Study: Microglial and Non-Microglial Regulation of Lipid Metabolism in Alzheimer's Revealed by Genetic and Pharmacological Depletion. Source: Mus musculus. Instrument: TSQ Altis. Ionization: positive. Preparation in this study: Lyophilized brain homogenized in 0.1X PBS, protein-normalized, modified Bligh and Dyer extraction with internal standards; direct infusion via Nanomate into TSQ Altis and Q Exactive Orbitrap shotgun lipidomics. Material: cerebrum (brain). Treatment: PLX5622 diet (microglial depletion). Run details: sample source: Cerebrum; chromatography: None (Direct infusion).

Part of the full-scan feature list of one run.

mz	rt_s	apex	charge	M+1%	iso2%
581.1	4	1.9e5	-	-	-
563.0	5	2.8e5	-	-	-
865.2	6	2.2e5	-	-	-
634.1	6	1.9e5	-	-	-
957.9	7	2.7e5	-	-	-
922.1	7	2.7e5	-	-	-
992.2	7	2.4e5	-	-	-
960.2	7	2.4e5	-	-	-
583.5	9	2.3e5	-	-	-
591.2	9	2.1e5	-	-	-
902.1	10	2.6e5	-	-	-
982.2	10	2.3e5	-	-	-
559.9	10	2.2e5	-	-	-
619.3	10	2.1e5	-	-	-
664.5	10	2.0e5	-	-	-
990.9	11	2.7e5	-	-	-
977.0	11	2.5e5	-	-	-
981.0	11	2.3e5	-	-	-
584.2	11	2.0e5	-	-	-
727.9	12	2.6e5	-	-	-
960.5	12	2.6e5	-	-	-
952.8	12	2.6e5	-	-	-
975.7	12	2.4e5	-	-	-
512.0	12	2.0e5	-	-	-
582.8	12	1.5e5	-	-	-
987.0	13	2.6e5	-	-	-
618.6	13	2.5e5	-	-	-
997.4	13	2.5e5	-	-	-
568.3	13	1.7e5	-	-	-
729.0	14	2.7e5	-	-	-
893.0	14	2.7e5	-	-	-
927.1	14	2.5e5	-	-	-
918.7	14	2.5e5	-	-	-
981.3	14	2.3e5	-	-	-
595.9	14	2.2e5	-	-	-
561.7	14	1.8e5	-	-	-
620.5	14	1.7e5	-	-	-
685.7	15	2.6e5	-	-	-
578.8	15	2.6e5	-	-	-
542.9	15	2.5e5	-	-	-
